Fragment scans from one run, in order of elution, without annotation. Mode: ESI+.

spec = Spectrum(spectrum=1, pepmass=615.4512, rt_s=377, mz_values=np.array([89.0593, 133.0860, 177.1123, 221.1377, 227.2009, 228.2039, 229.2089, 419.2256, 597.4210, 598.4240, 615.4500]), intensity_values=np.array([64, 50, 35, 15, 999, 153, 16, 14, 112, 42, 126]))

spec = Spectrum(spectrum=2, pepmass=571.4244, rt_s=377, mz_values=np.array([89.0593, 133.0854, 177.1112, 221.1391, 227.2008, 228.2041, 229.2095, 553.3960, 554.3998, 571.4247]), intensity_values=np.array([47, 58, 18, 11, 999, 172, 15, 128, 38, 96]))

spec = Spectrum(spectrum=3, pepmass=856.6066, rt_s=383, mz_values=np.array([87.0447, 89.0583, 117.0899, 133.0855, 155.0110, 177.1096, 191.1091, 216.0643, 221.1367, 247.2067, 291.2333, 310.3098, 311.3136, 341.3053, 342.3078, 343.3157, 397.2654, 421.2719, 464.3125, 465.3084, 482.3247, 483.3272, 484.3311, 852.5103, 853.5107, 854.5816]), intensity_values=np.array([13, 34, 12, 49, 10, 19, 15, 22, 11, 45, 22, 51, 19, 474, 118, 17, 16, 53, 85, 15, 999, 300, 55, 13, 12, 163]))

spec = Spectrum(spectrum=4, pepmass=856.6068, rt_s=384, mz_values=np.array([87.0438, 89.0594, 133.0844, 147.0830, 166.0944, 177.1108, 198.0495, 216.0634, 247.2062, 291.2312, 310.3071, 335.2606, 341.3054, 342.3077, 421.2741, 464.3115, 465.3191, 479.3165, 482.2478, 482.3233, 482.4320, 483.3271, 484.3272, 741.3832, 773.4243, 837.5646, 852.5328, 853.4355, 853.5656, 854.0239, 854.5857]), intensity_values=np.array([13, 24, 39, 16, 10, 14, 11, 23, 22, 32, 46, 11, 490, 92, 47, 82, 20, 11, 36, 999, 10, 245, 55, 10, 11, 11, 13, 19, 12, 10, 142]))

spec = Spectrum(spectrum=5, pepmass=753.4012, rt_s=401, mz_values=np.array([89.0573, 95.0835, 133.0980, 143.0892, 146.0941, 161.1304, 227.1954, 232.1301, 302.1862, 307.2653, 325.2722, 359.2037, 393.2715, 453.2984, 457.3524, 495.9574, 513.3257, 514.3266, 571.3615, 573.3524, 574.3657, 631.3800, 631.4284, 633.3603, 634.3701, 691.4041, 693.3295, 693.3851, 694.3726, 749.4673, 750.4147, 750.4778, 751.4239, 751.4822, 751.8337, 753.4046]), intensity_values=np.array([92, 49, 45, 37, 33, 38, 51, 49, 42, 79, 116, 29, 33, 71, 31, 29, 169, 37, 51, 59, 54, 105, 35, 175, 45, 48, 33, 362, 87, 231, 95, 164, 277, 118, 59, 999]))

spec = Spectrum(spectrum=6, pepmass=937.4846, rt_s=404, mz_values=np.array([87.0429, 89.0597, 133.0837, 159.1121, 186.1379, 225.1726, 227.1807, 255.2316, 265.2053, 306.1544, 317.2207, 344.2382, 549.3063, 553.3157, 577.3493, 578.3489, 597.3859, 606.0369, 620.1476, 637.3820, 697.3885, 701.3827, 757.3929, 817.4164, 868.4181, 877.4506, 878.4799, 879.4583, 882.4866, 921.5164, 933.5886, 934.5127, 934.6121, 935.1006, 935.5878, 937.4749]), intensity_values=np.array([80, 120, 167, 82, 105, 61, 66, 117, 59, 63, 59, 73, 59, 68, 65, 103, 59, 63, 82, 117, 119, 61, 159, 71, 63, 129, 73, 85, 71, 70, 119, 66, 91, 78, 117, 999]))

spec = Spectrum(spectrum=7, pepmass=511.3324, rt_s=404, mz_values=np.array([80.0552, 87.0404, 89.0614, 108.0827, 113.1290, 119.0827, 123.1197, 125.0935, 127.1373, 131.0699, 133.0838, 169.1111, 175.1369, 184.2296, 189.1286, 199.1284, 204.0706, 233.1657, 255.1493, 255.2332, 256.2354, 305.1601, 337.2191, 354.2120, 383.2743, 391.2718, 449.2766, 492.3850, 500.8393, 506.2361, 507.2756, 508.3381, 508.3894, 509.3030, 509.3452, 509.3822]), intensity_values=np.array([95, 100, 392, 89, 111, 78, 92, 78, 86, 86, 217, 97, 84, 95, 78, 81, 106, 95, 75, 999, 245, 72, 81, 78, 89, 128, 86, 92, 81, 84, 84, 111, 120, 120, 100, 89]))

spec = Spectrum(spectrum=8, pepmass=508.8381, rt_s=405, mz_values=np.array([81.0598, 89.0599, 102.0678, 133.0848, 162.0929, 177.1164, 178.0677, 187.0612, 188.1000, 189.1057, 202.1931, 204.1057, 204.1552, 209.1663, 215.1779, 227.1995, 243.1505, 249.1740, 253.2169, 255.2317, 256.2364, 276.1625, 277.2139, 279.2358, 293.1959, 298.1642, 306.2668, 315.2097, 337.2299, 377.2199, 447.2833, 468.9728, 491.3758, 506.3312, 506.8234, 507.2925]), intensity_values=np.array([50, 240, 112, 254, 55, 120, 70, 55, 52, 53, 58, 64, 53, 53, 53, 153, 64, 53, 114, 999, 343, 75, 50, 56, 50, 56, 50, 66, 50, 62, 120, 80, 56, 119, 52, 507]))

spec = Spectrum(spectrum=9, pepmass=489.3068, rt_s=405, mz_values=np.array([81.0745, 89.0577, 95.0866, 107.0843, 133.0855, 135.1297, 137.1284, 155.0986, 163.1470, 177.1630, 199.1305, 211.2076, 233.2268, 234.1594, 255.1840, 255.2307, 256.2302, 267.1939, 291.2687, 293.2514, 303.2286, 325.2733, 353.2704, 378.2810, 413.2361, 413.2857, 433.2933, 437.3409, 469.3087, 478.3209, 478.7991, 486.3137, 487.2747, 487.3563, 489.3074]), intensity_values=np.array([54, 90, 60, 72, 134, 57, 203, 102, 94, 62, 72, 57, 129, 74, 65, 999, 191, 54, 77, 70, 59, 117, 85, 55, 72, 126, 55, 57, 59, 114, 99, 96, 82, 976, 939]))

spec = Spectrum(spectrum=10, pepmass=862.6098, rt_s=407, mz_values=np.array([89.0584, 131.0670, 133.0867, 157.0881, 167.0950, 177.1107, 185.1195, 191.1029, 199.1502, 201.1105, 221.1404, 227.1966, 234.7782, 235.1266, 255.2325, 256.2329, 257.2425, 292.2304, 299.2596, 310.1950, 381.2841, 407.1999, 441.3087, 463.7552, 581.0589, 639.3792, 640.3781, 687.4442, 793.4276, 801.4745, 845.5933, 846.5978, 847.5875, 859.5091, 860.5808, 862.6116]), intensity_values=np.array([51, 18, 82, 14, 15, 44, 13, 16, 13, 14, 43, 11, 14, 12, 999, 140, 20, 11, 16, 13, 15, 12, 12, 12, 17, 29, 12, 14, 12, 11, 27, 13, 12, 26, 17, 385]))

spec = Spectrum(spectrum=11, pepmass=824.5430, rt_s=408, mz_values=np.array([133.0839, 255.2331, 256.2326, 595.3265, 820.5880, 821.5127, 824.5416]), intensity_values=np.array([15, 42, 26, 39, 12, 12, 999]))

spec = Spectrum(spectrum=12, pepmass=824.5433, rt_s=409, mz_values=np.array([133.0851, 255.2318, 256.2346, 257.2372, 595.3300, 820.6030, 821.5923, 822.5392, 824.5427]), intensity_values=np.array([21, 37, 31, 15, 28, 26, 23, 13, 999]))

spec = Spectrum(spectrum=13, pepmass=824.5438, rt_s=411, mz_values=np.array([133.0849, 255.2333, 256.2339, 595.3311, 820.5868, 821.5125, 824.5436]), intensity_values=np.array([23, 23, 21, 23, 27, 15, 999]))

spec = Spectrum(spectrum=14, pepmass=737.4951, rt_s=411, mz_values=np.array([507.2789, 735.4869, 737.4940]), intensity_values=np.array([11, 999, 110]))

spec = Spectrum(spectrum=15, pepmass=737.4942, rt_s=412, mz_values=np.array([507.2824, 735.4867, 737.4953]), intensity_values=np.array([15, 999, 113]))

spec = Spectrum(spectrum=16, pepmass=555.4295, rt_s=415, mz_values=np.array([89.0598, 133.0859, 177.1126, 255.2320, 256.2349, 257.2393, 537.3997, 538.4048, 539.4032, 555.4298]), intensity_values=np.array([28, 30, 13, 999, 155, 18, 143, 45, 12, 57]))

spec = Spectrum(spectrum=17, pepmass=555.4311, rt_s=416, mz_values=np.array([89.0597, 133.0863, 177.1111, 255.2317, 256.2361, 257.2375, 331.1736, 537.3996, 538.4022, 555.4302]), intensity_values=np.array([26, 48, 16, 999, 167, 26, 16, 118, 44, 61]))

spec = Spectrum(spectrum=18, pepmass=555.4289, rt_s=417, mz_values=np.array([89.0594, 133.0859, 177.1107, 255.2319, 256.2361, 257.2368, 537.3989, 538.4055, 553.3337, 555.4307]), intensity_values=np.array([32, 25, 16, 999, 172, 26, 147, 50, 11, 75]))

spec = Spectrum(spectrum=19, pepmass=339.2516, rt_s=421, mz_values=np.array([109.0986, 161.1302, 237.0928, 336.8913, 339.2539]), intensity_values=np.array([77, 74, 61, 69, 999]))

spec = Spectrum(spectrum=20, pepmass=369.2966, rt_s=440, mz_values=np.array([86.0958, 95.0852, 103.0856, 123.1155, 147.1171, 158.1122, 183.0832, 189.1685, 215.1786, 243.2091, 252.1653, 258.0640, 329.2783, 335.9525, 346.1346, 367.3656, 369.2959]), intensity_values=np.array([48, 50, 54, 44, 46, 75, 44, 75, 69, 42, 48, 35, 48, 87, 42, 69, 999]))

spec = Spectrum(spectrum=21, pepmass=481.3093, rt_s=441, mz_values=np.array([80.0548, 85.1022, 87.0432, 89.0599, 133.0840, 144.0763, 146.0915, 155.0987, 166.0912, 177.1114, 216.0455, 219.2068, 221.1353, 221.2248, 238.2006, 239.2429, 269.2498, 274.1926, 283.1866, 283.2635, 284.2673, 328.1752, 355.2359, 441.2906, 450.9870, 461.3450, 470.3201, 479.1161, 479.3347, 481.3047]), intensity_values=np.array([41, 34, 25, 171, 162, 25, 21, 41, 23, 54, 18, 18, 25, 26, 25, 19, 37, 17, 29, 889, 157, 19, 19, 23, 18, 20, 18, 25, 310, 999]))

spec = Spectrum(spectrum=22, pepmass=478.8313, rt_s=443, mz_values=np.array([85.1025, 86.0948, 87.0429, 89.0596, 99.0854, 109.1008, 111.1125, 124.0826, 131.0680, 133.0827, 153.0518, 164.1055, 177.1115, 195.1343, 199.1275, 199.1730, 209.1295, 221.1365, 222.1478, 227.1949, 240.2413, 262.1027, 279.2008, 283.2653, 284.2659, 299.0916, 352.2020, 420.2340, 433.3738, 443.3526, 459.3530, 470.3161, 476.3734]), intensity_values=np.array([74, 42, 49, 390, 78, 39, 56, 41, 46, 55, 44, 44, 79, 46, 53, 44, 56, 51, 42, 37, 71, 39, 49, 999, 67, 35, 60, 39, 64, 46, 35, 46, 41]))

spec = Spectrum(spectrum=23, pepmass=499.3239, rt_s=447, mz_values=np.array([89.0574, 102.0691, 117.0894, 129.1582, 144.0757, 155.1003, 177.1642, 193.1827, 202.1613, 227.1990, 232.1260, 233.7503, 243.1416, 257.2325, 260.2359, 261.2628, 309.2743, 310.2866, 321.2779, 330.2513, 333.1921, 371.2181, 373.2105, 379.3109, 381.3065, 410.3506, 421.2942, 441.3963, 454.4129, 462.3962, 473.2779, 480.3792, 486.6736, 497.2668, 497.3515, 499.3252]), intensity_values=np.array([61, 43, 123, 50, 41, 60, 67, 38, 68, 54, 41, 35, 47, 40, 38, 35, 79, 55, 64, 40, 55, 48, 37, 40, 99, 35, 37, 45, 109, 40, 45, 37, 37, 45, 250, 999]))

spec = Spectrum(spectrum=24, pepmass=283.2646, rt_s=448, mz_values=np.array([95.0829, 96.0919, 111.1182, 116.9691, 131.9519, 137.1213, 139.1091, 246.2322, 283.2661]), intensity_values=np.array([33, 40, 21, 34, 44, 34, 29, 32, 999]))

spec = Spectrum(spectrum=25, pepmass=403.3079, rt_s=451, mz_values=np.array([83.0891, 99.0448, 99.1143, 118.9381, 120.0815, 149.0938, 165.0735, 185.0766, 191.1042, 214.1465, 259.1297, 283.2054, 283.2629, 284.2671, 285.2762, 341.1683]), intensity_values=np.array([60, 27, 31, 55, 155, 26, 38, 38, 26, 48, 24, 28, 999, 248, 26, 35]))

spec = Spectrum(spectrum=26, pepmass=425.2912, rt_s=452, mz_values=np.array([85.0280, 86.0964, 87.0461, 109.0970, 137.1292, 143.1064, 165.0917, 171.0063, 171.1421, 173.1333, 175.0742, 187.1811, 189.1669, 191.0920, 203.1410, 205.1961, 211.1420, 230.9573, 257.2293, 321.2578, 342.3680, 345.2652, 355.1397, 407.3708, 408.2957, 409.8434, 413.3355, 421.8991, 423.3391, 425.2886]), intensity_values=np.array([38, 39, 29, 51, 28, 42, 28, 41, 28, 47, 42, 70, 42, 54, 34, 41, 54, 26, 34, 47, 36, 39, 46, 51, 29, 49, 49, 54, 36, 999]))

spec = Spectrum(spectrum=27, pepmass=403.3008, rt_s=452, mz_values=np.array([109.1029, 111.0767, 119.0754, 120.0808, 137.0638, 166.1253, 175.0954, 178.0001, 283.0515, 283.2630, 283.7686, 284.2631, 385.2693]), intensity_values=np.array([51, 51, 76, 205, 42, 28, 59, 45, 40, 999, 30, 215, 39]))

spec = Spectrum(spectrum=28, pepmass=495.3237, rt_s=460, mz_values=np.array([85.1036, 89.0610, 97.0988, 104.8867, 107.0872, 133.0836, 135.1232, 149.1302, 157.0981, 177.0851, 177.1102, 188.1111, 221.1400, 255.2223, 256.2371, 270.2755, 283.2234, 283.2646, 284.2680, 285.2682, 312.1669, 324.2190, 373.2183, 375.2841, 433.3513, 461.3799, 475.3813, 477.3781, 478.3681, 481.0896, 483.3158, 485.3502, 486.3315, 493.3399, 493.5530, 495.3302]), intensity_values=np.array([31, 149, 22, 32, 28, 42, 20, 21, 23, 29, 49, 37, 39, 25, 21, 20, 30, 999, 231, 44, 24, 22, 46, 38, 21, 26, 35, 56, 35, 28, 22, 33, 23, 33, 23, 391]))

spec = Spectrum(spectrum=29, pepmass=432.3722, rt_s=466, mz_values=np.array([85.1012, 89.0566, 98.9846, 103.0781, 117.0589, 119.0867, 125.1293, 133.0821, 145.0660, 165.0955, 180.9730, 182.9976, 191.1068, 192.0800, 194.9954, 207.1021, 215.1051, 276.0508, 279.2535, 283.2653, 293.2798, 295.2240, 295.2670, 309.2792, 310.2883, 327.2890, 355.2878, 365.6741, 370.3266, 376.2396, 377.3362, 385.1895, 389.3299, 409.2780, 430.3139, 430.3495]), intensity_values=np.array([114, 46, 194, 102, 68, 51, 65, 49, 51, 70, 85, 63, 56, 63, 49, 63, 63, 51, 56, 293, 78, 65, 44, 999, 189, 87, 148, 112, 90, 44, 53, 58, 49, 70, 46, 82]))

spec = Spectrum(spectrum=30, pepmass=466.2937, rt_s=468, mz_values=np.array([83.0857, 89.0225, 109.1008, 121.1011, 125.0968, 126.0213, 128.0218, 133.0861, 135.1158, 161.1394, 165.0900, 173.0347, 190.0280, 193.2017, 219.1004, 245.1940, 263.2766, 295.2353, 297.2401, 297.2732, 327.2522, 351.2051, 380.2170, 381.2146, 405.2974, 418.4044, 427.3670, 445.3386, 445.3756, 447.4150, 463.3388, 463.3716, 464.2408, 464.2900, 464.3470, 464.3899]), intensity_values=np.array([266, 298, 340, 457, 393, 723, 351, 340, 372, 287, 266, 319, 478, 319, 276, 414, 276, 287, 489, 489, 266, 298, 361, 276, 627, 361, 510, 457, 765, 276, 489, 287, 372, 308, 425, 999]))

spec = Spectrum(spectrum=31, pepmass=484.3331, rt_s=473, mz_values=np.array([83.0802, 86.1051, 89.0583, 95.0846, 99.0814, 101.0950, 123.1146, 137.1276, 145.0852, 147.1178, 155.1745, 166.0936, 171.1361, 173.1170, 188.1005, 210.1125, 227.2017, 228.2087, 231.1486, 240.1495, 271.6973, 277.0692, 283.1753, 311.2959, 312.3007, 321.2344, 351.1989, 421.2315, 445.3069, 456.0217, 459.2865, 481.2445, 481.3444, 482.1201, 482.3539, 482.5686]), intensity_values=np.array([65, 74, 114, 65, 56, 74, 54, 56, 58, 60, 74, 69, 152, 74, 76, 152, 83, 54, 58, 54, 89, 65, 92, 999, 217, 78, 58, 78, 58, 58, 69, 54, 154, 63, 98, 51]))

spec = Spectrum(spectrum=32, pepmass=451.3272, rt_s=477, mz_values=np.array([87.0406, 89.0599, 107.0656, 111.1198, 122.0457, 125.1011, 131.0697, 133.0852, 151.1459, 165.0304, 172.9939, 177.1106, 183.1775, 267.2620, 281.1458, 298.2799, 309.2539, 311.2938, 312.2968, 313.2947, 314.2931, 345.1504, 371.2117, 395.3765, 411.3091, 435.3937, 448.4910, 449.2874, 449.3762, 449.4062]), intensity_values=np.array([80, 208, 53, 80, 60, 93, 58, 393, 58, 110, 85, 85, 58, 68, 53, 58, 60, 999, 170, 60, 60, 48, 60, 63, 63, 65, 45, 85, 53, 83]))

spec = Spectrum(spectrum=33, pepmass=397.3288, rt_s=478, mz_values=np.array([81.0690, 176.0212, 185.1329, 241.1947, 255.1882, 299.3662, 300.1552, 395.3423, 395.3777, 397.3282]), intensity_values=np.array([127, 44, 44, 37, 46, 81, 39, 56, 51, 999]))

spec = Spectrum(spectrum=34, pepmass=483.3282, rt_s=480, mz_values=np.array([133.0826, 165.0890, 201.1652, 228.1986, 235.0977, 242.2140, 246.1698, 287.0882, 308.2903, 311.2909, 313.2261, 313.2726, 321.2794, 329.2717, 371.2372, 407.3608, 441.1844, 453.1807, 463.4099, 466.4013, 481.2600, 481.3422]), intensity_values=np.array([493, 386, 360, 373, 413, 320, 346, 400, 226, 320, 559, 320, 293, 240, 280, 360, 266, 400, 293, 226, 653, 999]))

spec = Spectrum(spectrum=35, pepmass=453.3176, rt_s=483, mz_values=np.array([86.0973, 165.0619, 187.1852, 205.0163, 269.0741, 275.2723, 279.1864, 282.2812, 311.2912, 333.3174, 355.2469, 359.2961, 384.2328, 392.2093, 408.4278, 419.2168, 437.1946, 438.3670, 453.3171]), intensity_values=np.array([43, 80, 29, 46, 31, 49, 32, 32, 45, 35, 51, 29, 28, 43, 25, 26, 31, 49, 999]))

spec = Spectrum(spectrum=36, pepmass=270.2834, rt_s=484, mz_values=np.array([85.1015, 97.1053, 107.0523, 154.0849]), intensity_values=np.array([999, 482, 413, 431]))

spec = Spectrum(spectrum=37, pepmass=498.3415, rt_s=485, mz_values=np.array([85.0266, 98.9850, 101.0564, 109.1037, 115.0752, 119.0886, 121.1002, 155.0117, 172.1433, 187.0479, 227.1916, 229.0434, 232.1314, 237.1454, 250.0934, 266.3029, 299.2525, 305.8072, 311.2889, 312.2995, 317.3161, 323.2466, 325.2794, 348.7493, 376.3616, 442.3534, 450.4219, 454.3287, 457.2759, 457.3468, 483.7550, 495.5684, 496.4176]), intensity_values=np.array([418, 508, 472, 309, 363, 418, 472, 617, 363, 799, 599, 999, 472, 381, 363, 890, 490, 399, 654, 963, 817, 418, 345, 436, 527, 309, 327, 381, 290, 454, 309, 436, 835]))

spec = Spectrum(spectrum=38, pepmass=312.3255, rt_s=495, mz_values=np.array([117.0698, 123.1129, 139.0442, 140.1420, 210.1543, 270.2610, 275.9240, 310.3130, 312.3278]), intensity_values=np.array([46, 55, 38, 75, 29, 47, 57, 91, 999]))

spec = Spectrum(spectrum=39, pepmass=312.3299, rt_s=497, mz_values=np.array([81.0715, 95.0829, 97.0283, 125.1291, 149.1335, 186.1586, 268.3040, 275.2661, 293.2728, 310.3345]), intensity_values=np.array([832, 761, 999, 856, 642, 618, 975, 666, 500, 452]))

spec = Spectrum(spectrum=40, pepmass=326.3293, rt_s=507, mz_values=np.array([83.0869, 87.0433, 95.0875, 131.0873, 174.0651, 269.1873, 282.3096, 284.2941, 285.2989, 286.2909, 301.3187, 310.3131, 323.7928, 324.2476, 324.3266]), intensity_values=np.array([31, 29, 25, 18, 31, 33, 24, 999, 187, 46, 29, 24, 18, 19, 35]))

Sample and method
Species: Homo sapiens
Mass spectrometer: maXis
Preparation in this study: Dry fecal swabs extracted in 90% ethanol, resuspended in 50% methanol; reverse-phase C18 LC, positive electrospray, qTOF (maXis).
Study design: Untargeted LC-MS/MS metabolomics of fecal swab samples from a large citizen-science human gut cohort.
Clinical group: unhealthy (not otherwise specified)
Extract: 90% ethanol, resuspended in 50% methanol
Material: feces
Title: AmericanGut3K dataset
Accession: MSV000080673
